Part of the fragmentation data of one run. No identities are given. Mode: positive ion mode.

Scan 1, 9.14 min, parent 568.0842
```text
87.0370 | 2
117.0890 | 4
146.1103 | 3
227.2037 | 5
228.1992 | 2
255.2262 | 6
281.2902 | 9
282.2787 | 100
283.2785 | 27
299.3025 | 19
300.3014 | 4
309.3258 | 13
310.2654 | 2
310.3106 | 98
311.3132 | 27
312.3201 | 3
327.3340 | 18
328.3456 | 5
548.5499 | 3
565.3260 | 2
565.5701 | 71
566.5659 | 31
```

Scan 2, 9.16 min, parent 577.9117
```text
89.0588 | 35
99.0787 | 22
117.0907 | 100
124.1208 | 20
146.1090 | 36
151.0949 | 21
175.1307 | 53
186.1277 | 37
227.2093 | 30
233.1763 | 38
244.1832 | 22
255.1581 | 19
255.2295 | 78
291.2079 | 20
297.2837 | 28
331.2174 | 20
521.4357 | 19
544.5700 | 21
574.3772 | 23
575.3726 | 46
575.4137 | 38
577.9154 | 52
```

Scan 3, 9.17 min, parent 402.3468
```text
79.0534 | 7
133.0970 | 5
136.0536 | 4
137.0584 | 16
138.0658 | 14
150.0682 | 21
151.0747 | 8
163.0731 | 22
164.0811 | 7
177.0912 | 36
189.1705 | 7
206.1194 | 6
246.9148 | 5
290.2014 | 5
354.6779 | 11
385.2006 | 7
400.1981 | 9
400.2668 | 7
400.3025 | 8
402.3501 | 100
```

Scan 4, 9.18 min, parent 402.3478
```text
95.0833 | 5
107.9644 | 4
109.0990 | 5
121.0664 | 6
132.0851 | 5
137.0609 | 11
138.0681 | 5
139.0716 | 10
155.1785 | 5
163.0836 | 5
177.0906 | 10
183.1833 | 4
186.1554 | 4
191.1032 | 5
205.1097 | 5
363.9682 | 7
370.1255 | 5
371.1083 | 7
400.2346 | 6
400.3153 | 5
400.3677 | 4
402.3489 | 100
```

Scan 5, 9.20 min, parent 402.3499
```text
80.9461 | 7
115.0728 | 5
136.0593 | 10
137.0606 | 7
138.0631 | 21
149.0554 | 8
178.1032 | 5
191.1068 | 5
221.0378 | 7
270.2154 | 6
281.2190 | 5
327.2043 | 4
400.2197 | 9
400.3081 | 9
400.3423 | 6
402.3453 | 100
```

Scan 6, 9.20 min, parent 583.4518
```text
81.0283 | 21
108.0832 | 7
115.0768 | 7
117.0748 | 6
117.0909 | 17
215.1628 | 6
233.1791 | 8
267.1741 | 6
283.2724 | 7
284.8757 | 11
297.2678 | 7
312.2959 | 6
331.2300 | 6
400.3855 | 6
541.3671 | 5
554.3976 | 6
563.0775 | 6
580.3853 | 18
580.6038 | 6
581.2897 | 6
581.4319 | 72
583.4543 | 100
```

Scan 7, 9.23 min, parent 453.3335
```text
98.9835 | 68
117.0895 | 8
165.0979 | 8
175.1526 | 5
187.0113 | 12
187.0364 | 69
188.0439 | 8
235.2032 | 5
239.1752 | 5
267.1692 | 9
282.8790 | 6
391.2174 | 6
398.1927 | 5
419.3835 | 7
435.3658 | 7
436.3808 | 10
450.4511 | 5
451.0605 | 5
451.2058 | 7
453.3303 | 100
```

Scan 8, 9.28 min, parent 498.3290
```text
87.0445 | 21
89.0578 | 8
98.9817 | 100
127.0743 | 8
173.9984 | 7
228.2335 | 6
256.2558 | 6
267.1667 | 17
268.1693 | 11
283.1765 | 7
288.2967 | 8
375.2463 | 8
435.3586 | 19
435.3977 | 7
457.3449 | 12
458.3446 | 8
480.4855 | 11
481.3745 | 7
495.3124 | 7
496.3247 | 6
496.5459 | 8
498.3237 | 18
```

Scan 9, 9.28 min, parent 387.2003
```text
83.0823 | 11
284.1555 | 9
338.3470 | 6
341.1880 | 5
342.2083 | 8
371.2186 | 6
375.4534 | 12
385.2635 | 24
387.1970 | 100
```

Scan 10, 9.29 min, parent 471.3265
```text
119.0843 | 8
141.1640 | 6
251.0472 | 7
283.1747 | 10
284.8114 | 9
293.1543 | 7
297.7804 | 9
363.1707 | 15
387.2580 | 9
403.3365 | 6
409.1806 | 6
415.3040 | 8
423.3634 | 7
450.4727 | 7
451.3571 | 5
468.3900 | 5
468.4857 | 5
469.3148 | 7
471.3311 | 100
```

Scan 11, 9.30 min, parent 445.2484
```text
95.0836 | 10
113.0736 | 12
124.0792 | 9
139.0779 | 22
147.0789 | 10
165.0870 | 9
165.1624 | 8
175.1407 | 13
177.1693 | 10
213.1640 | 8
221.1572 | 10
231.0804 | 8
307.3160 | 7
308.3074 | 10
333.2386 | 8
390.3134 | 9
399.1862 | 7
417.3754 | 13
429.0954 | 8
443.2648 | 10
443.3286 | 62
445.2444 | 100
```

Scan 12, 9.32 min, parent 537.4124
```text
101.0709 | 9
121.0944 | 10
133.0854 | 13
175.1511 | 9
198.9103 | 22
208.8848 | 9
209.1884 | 9
233.1776 | 13
255.2298 | 9
281.2931 | 31
282.2774 | 100
283.2834 | 11
285.0109 | 8
299.0801 | 10
299.3124 | 16
319.0424 | 9
355.0826 | 10
371.0904 | 12
489.8052 | 10
520.4444 | 10
535.5488 | 11
537.4069 | 83
```

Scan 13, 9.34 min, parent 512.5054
```text
157.1170 | 18
160.9349 | 10
219.2098 | 10
227.1975 | 11
236.2391 | 32
242.2412 | 10
253.2565 | 11
264.2713 | 49
265.2704 | 10
270.2736 | 10
272.2666 | 10
283.1790 | 11
288.2927 | 10
475.4765 | 16
478.5027 | 10
492.4801 | 46
493.4709 | 15
494.4915 | 59
495.4947 | 12
509.5837 | 17
510.3996 | 17
512.5065 | 100
```

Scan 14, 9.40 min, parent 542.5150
```text
81.0633 | 4
87.0428 | 7
117.0916 | 4
240.2651 | 4
252.2681 | 16
253.2769 | 8
268.2715 | 4
270.2792 | 20
271.2812 | 14
272.2595 | 8
288.2906 | 8
298.2733 | 4
312.2462 | 5
347.9412 | 4
414.7601 | 5
506.4898 | 17
507.5109 | 5
524.4343 | 5
524.5038 | 100
525.5093 | 51
526.5018 | 9
542.5174 | 91
```

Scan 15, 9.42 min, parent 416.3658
```text
85.1004 | 2
121.0615 | 2
125.1319 | 2
139.0798 | 2
150.0673 | 8
151.0750 | 52
152.0818 | 3
163.1113 | 2
164.0811 | 2
165.0884 | 2
175.1098 | 2
177.0902 | 4
191.1033 | 10
192.1095 | 2
205.1260 | 5
219.1341 | 3
258.1868 | 3
285.2209 | 2
305.2534 | 2
334.9806 | 2
341.1899 | 2
416.3647 | 100
```

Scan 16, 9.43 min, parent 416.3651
```text
97.0979 | 1
98.0419 | 1
122.0731 | 2
123.0823 | 2
135.0818 | 2
137.0551 | 1
138.0645 | 1
149.0984 | 2
150.0682 | 6
151.0754 | 59
152.0777 | 3
175.1127 | 2
177.0884 | 9
191.1040 | 15
202.1306 | 2
205.1226 | 5
219.1340 | 2
248.1672 | 1
265.2395 | 2
387.3214 | 2
414.3027 | 4
416.3637 | 100
```

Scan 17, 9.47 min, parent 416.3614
```text
150.0690 | 16
151.0470 | 4
151.0720 | 47
152.0810 | 7
161.0588 | 3
161.0959 | 3
164.0831 | 7
165.0881 | 6
177.0890 | 6
178.0941 | 4
188.1527 | 4
191.1066 | 15
192.1060 | 11
205.1213 | 8
213.1640 | 5
219.1279 | 4
275.1154 | 7
278.2962 | 4
362.3040 | 3
378.0446 | 5
414.4496 | 5
416.3638 | 100
```

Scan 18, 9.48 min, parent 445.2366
```text
81.0682 | 6
98.9864 | 9
139.0737 | 5
149.0572 | 6
165.0962 | 6
176.0694 | 7
177.1092 | 10
193.0808 | 7
205.1017 | 7
293.0628 | 8
309.2019 | 5
330.2048 | 9
353.2457 | 5
371.0754 | 7
371.2222 | 6
375.2939 | 9
383.3225 | 6
429.3777 | 6
443.2554 | 8
443.2960 | 14
443.3349 | 68
445.2430 | 100
```

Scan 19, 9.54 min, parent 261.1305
```text
98.0664 | 9
147.1135 | 6
161.0936 | 7
188.0690 | 6
243.0325 | 8
261.1298 | 100
```

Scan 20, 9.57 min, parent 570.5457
```text
119.0833 | 9
123.0793 | 9
137.1342 | 8
157.1264 | 10
227.1998 | 9
254.2698 | 15
266.2837 | 11
268.2544 | 9
284.2930 | 65
312.3355 | 11
410.0768 | 11
528.1882 | 9
534.5245 | 21
535.5228 | 14
536.5333 | 9
547.7722 | 12
552.5300 | 34
553.5311 | 47
554.5516 | 13
568.4209 | 11
568.4581 | 12
570.5499 | 100
```

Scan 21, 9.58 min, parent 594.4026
```text
87.0466 | 8
89.0582 | 13
115.0736 | 6
133.0796 | 6
143.0822 | 5
165.0894 | 5
171.1400 | 5
199.0870 | 6
264.2722 | 8
283.2614 | 14
293.8736 | 5
309.3394 | 5
310.3078 | 30
311.3145 | 8
415.3467 | 5
555.4276 | 7
574.5416 | 5
591.3820 | 8
591.9301 | 13
592.4533 | 5
592.5354 | 14
594.4028 | 100
```

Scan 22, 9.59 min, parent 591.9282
```text
88.0390 | 19
154.1187 | 17
242.2440 | 17
255.2251 | 26
256.2461 | 16
266.2988 | 18
271.1744 | 20
283.2665 | 57
291.2168 | 26
310.3126 | 51
311.3038 | 21
311.3241 | 28
327.1928 | 19
439.3987 | 20
583.8631 | 17
588.3981 | 27
588.5560 | 24
588.6829 | 21
589.3548 | 31
589.4182 | 18
589.9507 | 21
591.9303 | 100
```

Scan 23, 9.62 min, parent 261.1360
```text
111.0278 | 100
113.0954 | 56
180.0931 | 69
214.1136 | 59
```

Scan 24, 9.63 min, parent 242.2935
```text
120.0798 | 58
199.1159 | 58
208.9609 | 100
```

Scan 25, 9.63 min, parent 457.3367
```text
83.0831 | 9
133.0798 | 6
165.0516 | 5
171.0120 | 8
289.1549 | 9
292.8275 | 9
365.3546 | 8
399.2634 | 5
455.3054 | 7
457.3412 | 100
```

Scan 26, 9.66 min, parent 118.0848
```text
116.9684 | 9
118.0855 | 100
```

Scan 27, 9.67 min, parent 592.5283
```text
115.1111 | 6
133.0905 | 11
229.2068 | 6
233.1874 | 8
254.2822 | 7
256.2356 | 14
257.2383 | 6
282.2746 | 7
283.2681 | 6
309.3274 | 10
310.3102 | 9
352.2360 | 6
355.0656 | 6
470.2637 | 7
556.0188 | 7
577.3804 | 6
589.3519 | 13
589.4631 | 6
590.3633 | 13
590.3992 | 12
590.5573 | 7
592.5236 | 100
```

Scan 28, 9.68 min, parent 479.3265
```text
80.9707 | 4
87.0434 | 4
98.9838 | 100
100.9868 | 5
116.9943 | 16
133.0844 | 4
173.1499 | 4
183.0546 | 4
256.2763 | 7
265.2522 | 4
267.1697 | 14
268.1619 | 4
311.1490 | 6
371.2505 | 4
399.2826 | 4
407.1819 | 5
435.3655 | 18
463.3567 | 5
476.3103 | 4
477.4012 | 5
479.3233 | 77
```

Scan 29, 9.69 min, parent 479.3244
```text
98.9830 | 100
99.9926 | 9
116.9958 | 28
229.2432 | 7
256.2559 | 7
267.1709 | 33
311.1056 | 9
311.1394 | 28
373.1911 | 10
420.2654 | 10
435.3273 | 7
435.3672 | 25
436.3300 | 6
438.3620 | 7
460.6980 | 9
462.6728 | 6
465.3922 | 8
477.3108 | 10
479.3214 | 88
```

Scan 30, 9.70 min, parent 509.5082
```text
89.0583 | 8
99.0785 | 13
133.0849 | 14
176.0350 | 7
217.1434 | 7
249.0511 | 8
253.2561 | 6
254.2483 | 67
256.2601 | 10
271.2858 | 13
281.2906 | 9
282.2811 | 59
283.2818 | 13
284.2834 | 16
299.3063 | 34
300.3123 | 7
310.2998 | 12
311.3224 | 6
465.3745 | 20
506.5327 | 18
507.3275 | 10
509.5062 | 100
```

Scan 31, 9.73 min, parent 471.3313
```text
87.0406 | 7
125.0867 | 10
149.0220 | 8
174.9899 | 7
179.0025 | 9
207.0155 | 7
207.0977 | 6
215.1954 | 7
222.1465 | 9
243.2864 | 6
294.7829 | 6
295.2111 | 10
297.1852 | 7
312.0724 | 7
313.8148 | 7
423.3286 | 7
454.3706 | 6
468.2656 | 8
468.3523 | 5
469.2508 | 8
469.2955 | 7
471.3307 | 100
```

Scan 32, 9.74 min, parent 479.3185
```text
82.9431 | 8
98.9822 | 65
116.9903 | 8
124.9357 | 20
163.0978 | 6
163.1505 | 6
196.0018 | 11
233.1690 | 4
267.1742 | 14
283.2683 | 4
311.1357 | 14
335.1053 | 6
379.4102 | 8
435.3586 | 13
436.3479 | 10
459.3282 | 4
465.3886 | 7
476.3145 | 5
476.3982 | 9
476.4532 | 5
477.2654 | 4
479.3245 | 100
```

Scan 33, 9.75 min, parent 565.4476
```text
111.1161 | 12
133.9790 | 7
247.0529 | 8
254.2877 | 8
264.2729 | 8
282.2799 | 25
283.2922 | 8
296.2949 | 7
310.3069 | 39
311.2959 | 16
312.3228 | 6
326.2701 | 35
344.2745 | 7
479.2095 | 6
479.3363 | 7
516.3272 | 7
534.5145 | 7
546.5287 | 19
548.5012 | 7
562.3392 | 20
563.4589 | 7
565.4454 | 100
```

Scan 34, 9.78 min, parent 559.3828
```text
87.0296 | 6
88.0466 | 7
124.0869 | 19
125.1275 | 6
145.0997 | 7
175.1405 | 6
203.1220 | 7
227.1871 | 8
255.2365 | 14
272.2592 | 6
338.2802 | 8
515.3124 | 14
539.5178 | 7
553.7938 | 6
556.3785 | 8
556.4439 | 7
556.5273 | 11
556.8875 | 6
557.3723 | 10
557.5162 | 6
557.5654 | 9
559.3790 | 100
```

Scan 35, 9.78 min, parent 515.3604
```text
98.9855 | 14
153.0938 | 5
171.1337 | 7
190.9071 | 6
233.1757 | 5
288.8227 | 5
300.8599 | 4
309.8121 | 5
337.1223 | 4
364.3594 | 7
374.9216 | 7
411.2751 | 6
447.4642 | 9
448.9371 | 5
495.3914 | 4
512.3396 | 8
512.3896 | 10
512.5107 | 5
512.9655 | 5
513.3409 | 5
513.5128 | 6
515.3574 | 100
```

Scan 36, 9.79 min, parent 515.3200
```text
84.0441 | 69
144.0857 | 83
167.0560 | 38
180.8774 | 44
290.2655 | 35
317.7513 | 33
384.3941 | 100
393.1740 | 38
446.1861 | 42
446.9837 | 35
457.2900 | 67
470.3070 | 48
479.1725 | 42
480.8216 | 42
491.9997 | 38
495.4986 | 40
512.3729 | 54
```

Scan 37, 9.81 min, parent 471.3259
```text
98.9833 | 7
111.1154 | 8
119.0862 | 8
133.9639 | 8
178.1142 | 7
207.0164 | 5
249.1161 | 6
288.1049 | 8
450.9783 | 5
451.3186 | 5
468.5374 | 8
468.8100 | 6
469.3140 | 6
471.3263 | 100
```

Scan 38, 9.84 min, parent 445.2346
```text
107.9676 | 23
149.1365 | 26
279.1937 | 19
341.1953 | 24
356.8121 | 31
385.2603 | 23
399.2456 | 35
443.3307 | 100
```

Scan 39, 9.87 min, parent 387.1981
```text
107.0846 | 6
207.0341 | 10
305.9426 | 5
341.1653 | 8
341.1940 | 26
371.2258 | 6
385.2248 | 12
385.2601 | 20
387.1967 | 100
```

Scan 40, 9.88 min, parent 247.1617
```text
124.0860 | 100
125.0871 | 20
206.1387 | 7
```

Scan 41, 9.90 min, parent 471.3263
```text
90.0647 | 5
115.0722 | 7
149.1201 | 6
175.1341 | 5
201.0889 | 5
249.0144 | 6
302.9556 | 4
303.2004 | 7
364.1504 | 7
412.3911 | 5
425.9557 | 4
431.4184 | 6
457.1697 | 6
465.3252 | 8
468.5308 | 4
469.1935 | 7
469.3101 | 4
471.3290 | 100
```

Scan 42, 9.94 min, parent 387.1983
```text
103.0116 | 4
130.0481 | 3
138.9004 | 4
217.7467 | 6
221.1472 | 4
223.0593 | 4
327.2701 | 5
339.3364 | 4
341.1492 | 4
341.1797 | 7
342.1902 | 4
385.1751 | 4
385.2532 | 30
387.1975 | 100
```

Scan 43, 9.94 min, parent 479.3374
```text
80.9458 | 25
98.9837 | 100
124.9367 | 25
203.0430 | 25
228.2048 | 27
228.2652 | 23
256.2548 | 14
311.1302 | 14
312.1237 | 19
421.2320 | 24
431.3554 | 19
476.3967 | 19
477.2474 | 19
477.3491 | 26
```

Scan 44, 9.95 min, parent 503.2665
```text
80.9482 | 94
89.0452 | 89
117.0886 | 75
127.1460 | 100
167.0661 | 86
311.2952 | 47
341.8300 | 58
376.9747 | 83
399.2325 | 56
437.2378 | 61
457.3013 | 92
501.3051 | 78
```

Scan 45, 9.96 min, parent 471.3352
```text
95.0528 | 100
98.9871 | 97
107.9621 | 94
147.1143 | 66
153.0897 | 72
171.1355 | 81
230.2198 | 87
433.2529 | 59
447.0564 | 100
465.2079 | 59
468.3464 | 81
469.1789 | 69
```

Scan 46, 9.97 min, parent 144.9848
```text
103.9552 | 10
121.9660 | 100
122.9659 | 4
131.9603 | 12
133.9603 | 5
144.9822 | 28
```

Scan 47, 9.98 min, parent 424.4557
```text
87.0452 | 5
99.1062 | 4
120.1369 | 4
133.0815 | 6
141.1638 | 15
168.0311 | 5
174.0082 | 5
195.1237 | 8
200.2009 | 22
202.1596 | 8
257.2437 | 7
258.9572 | 6
284.2876 | 6
315.1343 | 9
359.0431 | 6
367.9139 | 6
379.3133 | 6
380.3033 | 5
422.2289 | 5
422.3354 | 6
422.4589 | 8
424.4509 | 100
```

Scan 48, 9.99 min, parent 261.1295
```text
90.9745 | 7
215.8892 | 8
261.1323 | 100
```

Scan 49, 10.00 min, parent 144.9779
```text
117.9822 | 5
121.9374 | 3
121.9647 | 100
131.9590 | 13
133.9738 | 4
```

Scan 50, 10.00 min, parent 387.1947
```text
131.0685 | 4
200.9783 | 6
341.1838 | 11
357.4084 | 10
361.8251 | 5
371.2141 | 9
372.2497 | 5
375.1015 | 8
385.2556 | 16
385.3030 | 6
387.1968 | 100
```

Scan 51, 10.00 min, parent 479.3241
```text
90.9762 | 5
98.9852 | 15
133.0845 | 7
227.2021 | 6
243.0969 | 7
267.1799 | 11
310.1051 | 6
311.1431 | 14
345.2297 | 5
351.2975 | 7
394.2771 | 10
435.3452 | 5
436.3814 | 7
447.1509 | 7
459.2732 | 7
465.3707 | 6
476.3856 | 5
477.2930 | 10
477.4041 | 12
479.3224 | 100
```

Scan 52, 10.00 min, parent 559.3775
```text
87.0421 | 29
98.9829 | 11
118.0823 | 11
124.0872 | 17
171.1432 | 13
173.0734 | 11
180.1083 | 9
204.1258 | 9
247.1170 | 9
311.2972 | 8
373.1889 | 9
418.9796 | 15
457.3463 | 9
512.1891 | 11
515.3141 | 18
516.3432 | 11
521.9544 | 14
537.5480 | 11
541.0060 | 9
556.3885 | 11
557.3797 | 21
559.3820 | 100
```

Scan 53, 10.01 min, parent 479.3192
```text
85.1009 | 5
98.9836 | 11
116.9937 | 6
164.0305 | 4
174.1384 | 3
236.1703 | 4
283.2626 | 3
311.1440 | 4
362.9374 | 4
401.2614 | 3
403.1315 | 5
414.0462 | 4
435.3947 | 3
436.3738 | 7
459.2827 | 4
466.2762 | 3
479.3249 | 100
```

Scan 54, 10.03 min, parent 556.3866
```text
87.0429 | 58
124.0849 | 19
163.9183 | 16
177.1092 | 51
203.1220 | 35
216.0494 | 17
221.0306 | 17
249.1356 | 17
255.2234 | 18
302.0592 | 18
311.2962 | 30
323.0424 | 17
327.2056 | 40
374.2314 | 21
391.1389 | 17
415.2435 | 19
415.3189 | 17
459.3295 | 20
553.2865 | 27
553.8516 | 50
554.2916 | 26
554.4210 | 100
```

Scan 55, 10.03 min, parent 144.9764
```text
102.9560 | 3
103.9567 | 4
117.9814 | 3
121.9653 | 100
131.9615 | 20
```

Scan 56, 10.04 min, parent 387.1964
```text
138.0657 | 4
303.9832 | 4
323.9691 | 3
336.0317 | 5
341.1904 | 10
341.3540 | 5
344.2047 | 7
371.2370 | 8
383.7134 | 4
385.2525 | 15
387.1961 | 100
```

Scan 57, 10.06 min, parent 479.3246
```text
98.9684 | 5
98.9828 | 15
99.0799 | 6
124.9389 | 5
163.1104 | 5
223.0585 | 4
225.1673 | 4
267.1594 | 4
311.1436 | 9
315.1927 | 5
342.8738 | 8
408.8079 | 4
433.6905 | 4
435.3992 | 4
436.7356 | 7
437.3194 | 6
437.3716 | 4
439.4323 | 4
477.2548 | 5
477.2962 | 7
477.4304 | 6
479.3242 | 100
```

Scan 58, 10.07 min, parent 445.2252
```text
183.0529 | 15
198.0930 | 14
219.1379 | 17
231.1399 | 12
239.1483 | 17
309.1606 | 17
341.0263 | 14
341.1664 | 26
341.2018 | 13
358.2219 | 11
387.1981 | 11
399.2370 | 28
404.9537 | 13
442.3574 | 11
443.0965 | 15
443.2988 | 100
443.3314 | 68
```

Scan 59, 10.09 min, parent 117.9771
```text
76.9324 | 100
94.9435 | 82
```

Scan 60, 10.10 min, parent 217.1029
```text
90.9747 | 6
133.9300 | 8
156.1727 | 8
217.1030 | 100
```

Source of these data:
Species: Homo sapiens
Instrument: maXis
Study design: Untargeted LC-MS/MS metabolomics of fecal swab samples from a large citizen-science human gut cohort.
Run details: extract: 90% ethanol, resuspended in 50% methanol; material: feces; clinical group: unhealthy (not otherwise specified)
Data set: AmericanGut3K dataset
